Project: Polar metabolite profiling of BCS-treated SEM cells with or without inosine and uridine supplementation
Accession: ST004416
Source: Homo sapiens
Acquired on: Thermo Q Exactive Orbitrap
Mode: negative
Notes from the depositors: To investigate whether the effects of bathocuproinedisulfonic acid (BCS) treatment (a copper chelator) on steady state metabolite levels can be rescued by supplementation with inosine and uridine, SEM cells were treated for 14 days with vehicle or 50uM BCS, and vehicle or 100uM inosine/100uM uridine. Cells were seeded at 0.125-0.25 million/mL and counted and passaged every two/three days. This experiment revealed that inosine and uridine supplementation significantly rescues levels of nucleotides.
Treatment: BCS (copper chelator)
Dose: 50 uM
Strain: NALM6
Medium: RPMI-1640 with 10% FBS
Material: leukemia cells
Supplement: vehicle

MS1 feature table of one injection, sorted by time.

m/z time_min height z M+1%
128.965 2.98 1.6e6 - -
144.960 2.98 7.3e5 - -
83.991 2.98 2.8e5 - -
190.971 3.00 6.1e5 - -
230.947 3.02 1.5e6 - -
818.972 3.02 1.4e6 - -
128.037 3.02 7.9e5 - -
113.962 3.02 6.2e5 - -
108.003 3.02 5.2e5 - -
291.949 3.02 5.2e5 - -
721.159 3.04 1.1e6 - -
150.987 3.04 7.5e5 - -
139.965 3.04 6.8e5 - -
153.068 3.06 1.4e6 - -
261.958 3.06 1.1e6 - -
153.990 3.06 9.9e5 - -
139.024 3.06 8.7e5 - -
194.012 3.08 9.3e5 - -
381.970 3.10 1.6e6 - -
153.008 3.10 9.3e5 - -
98.991 3.10 6.9e5 - -
106.995 3.10 5.4e5 - -
87.996 3.12 1.7e6 - -
293.968 3.12 1.4e6 - -
123.058 3.14 1.3e6 - -
258.028 3.14 8.9e5 - -
395.994 3.19 1.6e6 - -
218.104 3.19 1.6e6 - -
109.985 3.19 1.1e6 - -
155.990 3.21 1.2e6 - -
246.985 3.21 1.1e6 - -
92.014 3.23 1.4e6 - -
151.995 3.23 9.8e5 - -
108.004 3.25 9.5e5 - -
114.970 3.27 1.6e6 - -
319.970 3.29 1.5e6 - -
185.961 3.29 1.5e6 - -
257.937 3.29 1.2e6 - -
394.878 3.29 1.1e6 - -
229.999 3.31 1.3e6 - -
146.008 3.33 1.2e6 - -
138.981 3.37 1.8e6 - -
416.947 3.39 1.5e6 - -
198.987 3.39 1.4e6 - -
76.748 3.39 8.9e5 - -
154.995 3.41 1.7e6 - -
275.013 3.41 1.4e6 - -
78.906 3.41 1.1e6 - -
139.031 3.42 1.2e6 - -
246.985 3.42 1.2e6 - -
325.185 3.44 9.4e5 - -
175.987 3.46 1.0e6 - -
139.024 3.48 1.8e6 - -
157.012 3.48 9.6e5 - -
108.004 3.52 1.8e6 - -
135.031 3.54 1.2e6 - -
147.016 3.58 1.1e6 - -
241.974 3.60 1.7e6 - -
259.095 3.60 1.4e6 - -
139.031 3.60 1.3e6 - -
305.978 3.65 1.7e6 - -
217.982 3.65 1.5e6 - -
197.007 3.67 1.8e6 - -
78.906 3.71 1.8e6 - -
310.977 3.71 1.2e6 - -
178.988 3.77 1.5e6 - -
109.985 3.79 1.3e6 - -
76.748 3.79 1.2e6 - -
218.991 3.87 1.4e6 - -
108.004 3.88 1.9e6 - -
138.944 3.88 1.7e6 - -
140.052 3.88 1.4e6 - -
230.996 3.94 1.8e6 - -
88.218 3.96 1.3e6 - -
157.012 3.96 1.2e6 - -
197.007 3.98 1.5e6 - -
200.984 4.04 1.2e6 - -
178.988 4.08 1.8e6 - -
198.987 4.11 1.8e6 - -
258.029 4.17 1.6e6 - -
76.748 4.21 1.4e6 - -
218.991 4.23 1.8e6 - -
205.992 4.29 1.9e6 - -
147.016 4.29 1.4e6 - -
233.977 4.34 1.8e6 - -
140.052 4.34 1.4e6 - -
305.978 4.36 1.8e6 - -
88.218 4.42 1.4e6 - -
156.997 4.42 1.4e6 - -
121.000 4.44 1.6e6 - -
310.977 4.48 1.5e6 - -
138.970 4.48 1.3e6 - -
200.984 4.50 1.6e6 - -
167.989 4.52 1.8e6 - -
151.995 4.59 1.7e6 - -
88.218 4.59 1.6e6 - -
175.977 4.59 1.3e6 - -
310.977 4.63 1.1e6 - -
141.986 4.67 1.3e6 - -
205.983 4.67 1.3e6 - -
202.014 4.69 1.2e6 - -
156.002 4.69 1.0e6 - -
255.233 4.73 1.3e6 - -
423.999 4.73 1.3e6 - -
311.169 4.78 1.7e6 - -
366.971 4.80 1.1e6 - -
292.965 4.80 9.8e5 - -
178.993 4.80 8.7e5 - -
175.026 4.82 1.1e6 - -
427.940 4.84 1.8e6 - -
94.981 4.84 1.4e6 - -
154.995 4.84 8.4e5 - -
257.955 4.86 1.8e6 - -
410.959 4.86 1.1e6 - -
198.015 4.86 5.6e5 - -
261.989 4.88 9.8e5 - -
94.996 4.90 1.7e6 - -
294.993 4.90 8.5e5 - -
492.932 4.92 9.3e5 - -
395.014 4.94 1.8e6 - -
395.995 4.94 1.6e6 - -
152.986 4.94 1.3e6 - -
307.004 4.94 1.3e6 - -
283.264 4.94 6.4e5 - -
325.185 4.96 1.1e6 - -
339.201 4.96 9.2e5 - -
242.177 4.96 6.1e5 - -
88.108 4.96 5.9e5 - -
272.002 4.98 8.6e5 - -
148.045 4.98 7.8e5 - -
721.158 4.98 6.1e5 - -
154.016 4.98 4.9e5 - -
76.748 4.98 3.9e5 - -
203.083 5.00 1.2e6 - -
257.939 5.00 6.2e5 - -
155.977 5.00 5.3e5 - -
126.987 5.00 4.5e5 - -
595.981 5.01 1.3e6 - -
123.010 5.01 5.8e5 - -
139.030 5.01 4.1e5 - -
156.003 5.01 3.8e5 - -
154.059 5.03 7.6e5 - -
188.985 5.03 7.1e5 - -
257.875 5.05 1.3e6 - -
395.022 5.05 8.5e5 - -
258.012 5.05 7.8e5 - -
593.982 5.07 1.3e6 - -
262.983 5.07 8.1e5 - -
153.990 5.09 1.3e6 - -
98.994 5.09 5.0e5 - -
721.160 5.11 1.3e6 - -
707.143 5.11 9.6e5 - -
108.004 5.11 6.9e5 - -
243.985 5.11 6.3e5 - -
261.974 5.13 1.2e6 - -
138.981 5.13 9.3e5 - -
198.015 5.13 4.7e5 - -
310.978 5.13 4.1e5 - -
306.967 5.15 1.5e6 - -
339.201 5.15 5.2e5 - -
294.993 5.17 6.7e5 - -
395.181 5.19 1.6e6 - -
641.945 5.19 5.1e5 - -
155.977 5.19 4.5e5 - -
395.015 5.21 1.5e6 - -
138.003 5.21 1.4e6 - -
258.008 5.21 1.1e6 - -
198.987 5.21 5.9e5 - -
106.997 5.23 1.4e6 - -
90.028 5.25 9.8e5 - -
394.915 5.26 1.2e6 - -
170.992 5.26 5.0e5 - -
88.107 5.28 1.1e6 - -
106.997 5.32 1.2e6 - -
258.092 5.32 1.2e6 - -
159.031 5.32 1.2e6 - -
205.975 5.32 5.8e5 - -
292.965 5.34 6.0e5 - -
168.047 5.34 5.2e5 - -
154.982 5.34 4.9e5 - -
173.010 5.36 1.4e6 - -
395.941 5.36 1.0e6 - -
378.970 5.36 7.4e5 - -
235.978 5.36 5.7e5 - -
339.201 5.38 5.2e5 - -
372.958 5.40 8.5e5 - -
153.990 5.40 7.6e5 - -
245.971 5.40 7.2e5 - -
178.993 5.40 5.1e5 - -
228.008 5.40 3.6e5 - -
226.018 5.42 3.1e5 - -
394.751 5.44 1.8e6 - -
377.053 5.44 1.4e6 - -
395.989 5.44 9.0e5 - -
426.953 5.44 7.0e5 - -
260.969 5.44 4.6e5 - -
352.981 5.44 4.5e5 - -
151.995 5.44 3.6e5 - -
395.045 5.46 6.2e5 - -
822.913 5.46 6.2e5 - -
395.029 5.46 4.6e5 - -
126.987 5.46 3.2e5 - -
141.021 5.50 1.6e6 - -
106.997 5.50 9.3e5 - -
197.978 5.50 8.5e5 - -
395.166 5.51 1.2e6 - -
307.000 5.51 7.0e5 - -
394.892 5.51 4.6e5 - -
310.978 5.51 4.1e5 - -
277.943 5.53 1.5e6 - -
625.951 5.53 1.4e6 - -
288.041 5.53 9.6e5 - -
393.037 5.57 4.5e5 - -
395.941 5.59 1.0e6 - -
277.990 5.59 7.6e5 - -
263.041 5.59 6.8e5 - -
234.985 5.59 4.2e5 - -
198.015 5.59 4.2e5 - -
198.003 5.61 5.2e5 - -
178.993 5.61 3.8e5 - -
425.003 5.61 3.6e5 - -
394.748 5.63 1.0e6 - -
258.093 5.63 7.7e5 - -
234.970 5.63 3.3e5 - -
87.009 5.65 8.9e5 - -
759.972 5.65 6.7e5 - -
208.987 5.65 6.2e5 - -
348.029 5.65 4.4e5 - -
226.997 5.67 1.2e6 - -
127.005 5.67 8.0e5 - -
191.040 5.67 6.3e5 - -
394.908 5.67 6.0e5 - -
292.965 5.67 5.1e5 - -
228.994 5.67 3.7e5 - -
122.026 5.67 3.3e5 - -
416.947 5.69 1.7e6 - -
395.167 5.69 1.4e6 - -
257.872 5.69 6.7e5 - -
88.218 5.69 2.9e5 - -
758.969 5.71 1.6e6 - -
154.016 5.71 1.6e6 - -
71.014 5.71 1.2e6 - -
408.047 5.71 1.2e6 - -
365.036 5.71 6.2e5 - -
338.958 5.71 3.9e5 - -
126.021 5.71 3.2e5 - -
197.738 5.71 2.4e5 - -
364.052 5.73 4.7e5 - -
118.016 5.73 3.5e5 - -
126.969 5.76 2.6e5 - -
245.971 5.78 4.1e5 - -
137.106 5.78 3.1e5 - -
197.481 5.78 2.9e5 - -
395.015 5.80 1.2e6 - -
394.907 5.80 8.3e5 - -
122.087 5.80 7.7e5 - -
124.989 5.80 4.6e5 - -
258.007 5.80 3.5e5 - -
372.957 5.82 4.0e5 - -
417.950 5.82 3.6e5 - -
394.763 5.84 9.6e5 - -
373.022 5.84 9.2e5 - -
395.989 5.84 6.2e5 - -
307.048 5.84 5.8e5 - -
242.177 5.84 3.8e5 - -
219.015 5.84 3.7e5 - -
170.011 5.84 2.5e5 - -
813.925 5.86 1.5e6 - -
395.029 5.86 5.1e5 - -
225.997 5.86 2.2e5 - -
363.996 5.88 5.6e5 - -
112.005 5.88 2.5e5 - -
394.749 5.90 1.2e6 - -
426.953 5.90 4.9e5 - -
115.061 5.90 4.1e5 - -
365.975 5.92 4.8e5 - -
141.018 5.92 3.8e5 - -
120.071 5.94 6.4e5 - -
110.026 5.94 5.3e5 - -
94.996 5.94 4.4e5 - -
85.004 5.94 2.0e5 - -
828.896 5.96 3.9e5 - -
605.003 5.96 3.1e5 - -
428.932 5.98 1.6e6 - -
822.913 5.98 6.7e5 - -
294.994 5.98 3.2e5 - -
426.922 5.98 2.3e5 - -
814.921 6.00 9.2e5 - -
394.915 6.01 5.9e5 - -
834.904 6.01 5.7e5 - -
106.997 6.01 4.3e5 - -
394.877 6.01 4.1e5 - -
395.037 6.01 4.0e5 - -
98.025 6.01 1.8e5 - -
201.026 6.03 4.4e5 - -
197.978 6.03 4.2e5 - -
124.989 6.03 3.2e5 - -
154.997 6.03 2.3e5 - -
129.018 6.03 2.2e5 - -
308.967 6.03 2.0e5 - -
137.106 6.05 3.2e5 - -
179.057 6.05 2.7e5 - -
88.218 6.05 2.5e5 - -
394.751 6.09 1.4e6 - -
394.907 6.09 4.5e5 - -
112.006 6.09 1.6e5 - -
395.172 6.11 1.3e6 - -
287.041 6.11 8.0e5 - -
247.027 6.11 6.4e5 - -
187.026 6.11 5.1e5 - -
815.923 6.11 2.9e5 - -
169.997 6.11 2.4e5 - -
201.002 6.11 2.3e5 - -
302.052 6.11 2.1e5 - -
254.016 6.13 1.2e6 - -
159.012 6.13 1.0e6 - -
187.099 6.13 9.8e5 - -
395.022 6.13 7.6e5 - -
291.036 6.13 6.3e5 - -
490.953 6.13 4.1e5 - -
133.016 6.13 3.9e5 - -
203.021 6.13 3.6e5 - -
439.046 6.13 3.4e5 - -
158.015 6.13 3.3e5 - -
108.004 6.13 3.1e5 - -
322.980 6.13 3.0e5 - -
98.994 6.13 2.8e5 - -
305.970 6.13 2.6e5 - -
394.870 6.13 2.5e5 - -
175.014 6.13 2.5e5 - -
225.997 6.13 2.3e5 - -
256.973 6.13 2.2e5 - -
229.016 6.13 1.8e5 - -
309.992 6.13 1.8e5 - -
129.040 6.15 8.9e5 - -
274.025 6.15 8.5e5 - -
203.038 6.15 6.7e5 - -
201.982 6.15 6.7e5 - -
256.047 6.15 4.3e5 - -
257.963 6.15 3.7e5 - -
288.975 6.15 3.6e5 - -
407.063 6.15 3.1e5 - -
175.011 6.15 3.1e5 - -
112.014 6.15 2.8e5 - -
139.991 6.17 1.6e6 - -
395.180 6.17 1.3e6 - -
394.760 6.17 9.9e5 - -
333.047 6.17 8.1e5 - -
142.016 6.17 7.3e5 - -
294.994 6.17 5.0e5 - -
425.003 6.17 3.8e5 - -
88.004 6.17 2.7e5 - -
665.022 6.17 2.5e5 - -
288.041 6.17 2.1e5 - -
503.049 6.19 7.7e5 - -
123.010 6.19 4.0e5 - -
116.037 6.19 3.3e5 - -
351.960 6.19 3.0e5 - -
433.044 6.19 2.9e5 - -
290.033 6.19 2.8e5 - -
121.031 6.19 2.7e5 - -
164.990 6.19 2.1e5 - -
260.969 6.19 2.0e5 - -
119.036 6.21 1.8e6 - -
265.056 6.21 1.2e6 - -
406.992 6.21 9.5e5 - -
373.022 6.21 8.6e5 - -
207.052 6.21 7.8e5 - -
319.048 6.21 7.1e5 - -
447.059 6.21 4.3e5 - -
199.026 6.21 3.4e5 - -
154.997 6.21 3.0e5 - -
228.979 6.21 2.7e5 - -
151.053 6.21 2.6e5 - -
144.031 6.21 2.3e5 - -
111.996 6.21 2.2e5 - -
226.008 6.21 2.0e5 - -
189.022 6.23 1.8e6 - -
465.069 6.23 5.2e5 - -
233.048 6.23 4.0e5 - -
315.035 6.23 3.6e5 - -
335.062 6.23 3.4e5 - -
203.057 6.23 3.2e5 - -
475.054 6.23 2.7e5 - -
422.997 6.23 2.7e5 - -
73.029 6.23 2.6e5 - -
274.057 6.23 2.4e5 - -
257.870 6.23 2.3e5 - -
123.996 6.23 1.8e5 - -
146.047 6.24 1.3e6 - -
382.966 6.24 1.2e6 - -
231.051 6.24 1.1e6 - -
157.027 6.24 8.7e5 - -
274.000 6.24 5.7e5 - -
293.051 6.24 5.5e5 - -
113.037 6.24 5.3e5 - -
422.062 6.24 4.6e5 - -
188.026 6.24 4.3e5 - -
236.005 6.24 3.9e5 - -
320.063 6.24 3.3e5 - -
